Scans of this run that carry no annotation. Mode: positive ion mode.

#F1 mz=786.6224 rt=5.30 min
784.5818 11
698.9966 5
503.6680 4
460.2278 4
185.0759 15
184.0733 100
125.0029 5

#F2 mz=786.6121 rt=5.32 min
786.6021 23
784.5873 4
782.5653 5
184.0745 100

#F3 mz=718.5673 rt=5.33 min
713.7937 8
704.2056 10
696.0421 7
685.0194 7
676.2860 9
672.7711 10
659.3340 7
653.5535 9
649.0474 9
635.0121 7
622.0185 6
621.9549 7
603.0344 7
579.0340 9
578.5884 7
577.5286 8
549.4130 8
544.5054 7
524.3065 7
478.3342 6
438.8366 9
437.2397 7
436.3232 7
411.1568 9
381.0506 9
339.2107 7
337.0780 8
336.9965 8
329.1982 6
242.9844 6
229.1226 6
185.0742 12
184.0732 100
184.0198 8
166.9480 8
124.9983 13

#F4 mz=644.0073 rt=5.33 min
644.0089 100
641.5322 6
641.0261 10
638.2193 4
625.3109 4
615.0278 5
609.3493 8
606.4825 4
604.5244 7
603.5696 4
602.0156 4
575.2997 6
560.9565 5
557.9601 6
542.9857 4
538.1316 7
504.3396 7
478.3155 4
475.1214 4
467.4691 5
448.4971 5
400.7711 6
339.2966 5
339.2197 4
317.0627 4
316.0568 4
307.0161 5
263.9686 7
250.9905 4
224.9276 5
215.9937 5
197.0412 5
183.0331 6
178.0917 6
135.0094 8
124.0853 4

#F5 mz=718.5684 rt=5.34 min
691.0253 9
657.0059 6
625.0781 5
622.7172 6
616.0052 7
612.0737 8
610.8081 6
610.0401 11
595.8167 6
593.8182 6
577.5111 7
533.2126 6
530.7190 8
529.8955 6
528.5510 6
445.2704 6
427.0068 8
398.8406 6
352.0420 8
335.8806 5
335.0800 7
328.9723 8
325.0399 8
322.3048 7
294.9813 6
287.9558 11
271.1498 10
267.2719 7
227.1577 5
226.0445 8
221.0842 8
215.9861 8
212.0718 6
184.0727 100
175.1266 6
159.0905 7

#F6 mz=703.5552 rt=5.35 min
690.3651 4
662.3123 4
650.5290 4
647.3708 7
645.0084 9
644.0613 5
644.0064 20
636.9851 5
623.0410 8
622.0247 4
580.1862 5
562.5374 5
561.5167 11
462.2982 4
453.7019 5
447.9671 4
438.2946 5
399.7609 5
391.7852 4
364.2680 14
342.2497 4
340.2917 19
339.2923 16
337.2617 6
311.2597 5
269.9369 6
204.9910 5
185.0770 6
184.1500 5
184.0739 100
166.9957 4
125.0002 13
121.1035 5
86.0985 4

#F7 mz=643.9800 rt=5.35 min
641.2061 55
641.0009 100
639.3509 39
614.1348 75
605.0393 39
604.0150 55
602.0277 53
601.9390 41
594.9129 90
583.4130 45
578.9703 43
567.1740 55
559.7252 45
554.9421 77
531.2450 51
511.9936 45
505.4948 39
505.3477 39
501.9905 41
468.8654 61
438.9885 39
394.8832 41
356.2108 57
324.1101 61
314.9523 39
281.0449 65
269.9918 47
242.0103 65
218.0163 55
187.0981 63
170.0242 47
168.9029 45
158.9350 43
149.0567 47
117.9944 49
116.0502 63

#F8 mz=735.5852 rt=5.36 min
735.5761 11
732.6005 4
377.0249 5
185.0747 8
184.0733 100
184.0462 4

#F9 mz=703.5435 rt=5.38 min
644.0134 17
561.5217 13
462.2974 4
364.2569 5
340.2967 5
339.2890 16
185.0831 11
184.0735 100
125.0018 6

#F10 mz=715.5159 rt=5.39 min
703.5596 7
681.2438 10
669.0253 10
644.3200 6
642.4443 6
626.7723 7
596.6467 7
578.5341 13
577.5244 18
577.4561 8
534.9333 6
525.2732 8
504.3482 6
498.8777 6
493.1595 7
489.0891 7
467.1053 10
450.5061 8
446.0957 7
404.7686 7
361.2114 8
345.2124 10
343.1924 6
339.0583 6
305.2694 9
304.2618 8
294.9785 8
279.0929 9
233.1589 12
196.9006 6
184.0739 100
175.1336 12
173.1227 10
135.9946 7
117.0917 18
99.0804 7

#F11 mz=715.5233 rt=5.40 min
715.5199 11
711.6627 11
701.9995 10
651.0182 7
606.0068 7
602.9575 7
597.9965 7
597.0173 9
578.5107 7
577.5212 19
575.0251 10
527.0918 7
492.1622 9
476.1468 11
442.1158 14
430.9929 8
426.3412 10
403.7746 10
378.9837 10
378.1971 8
350.9944 7
349.2517 8
347.0335 7
277.1074 8
277.0267 7
263.0756 7
242.9522 8
233.1660 9
233.0551 7
215.0260 7
184.0720 100
175.1327 9
149.0580 8
117.0925 54
117.0731 10
97.0640 8

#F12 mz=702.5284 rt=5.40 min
696.3718 5
644.0131 11
634.2680 5
594.6710 4
561.5584 6
561.5242 6
440.8346 4
364.2598 7
340.2962 11
339.2895 10
279.2744 5
267.2900 5
184.0728 100
184.0444 6
139.1091 4
83.0855 6

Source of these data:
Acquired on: impact
This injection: method: C18 reverse phase, ESI positive, Maxis Impact HD; run type: blank
Project: Malawi Legume Study
Repository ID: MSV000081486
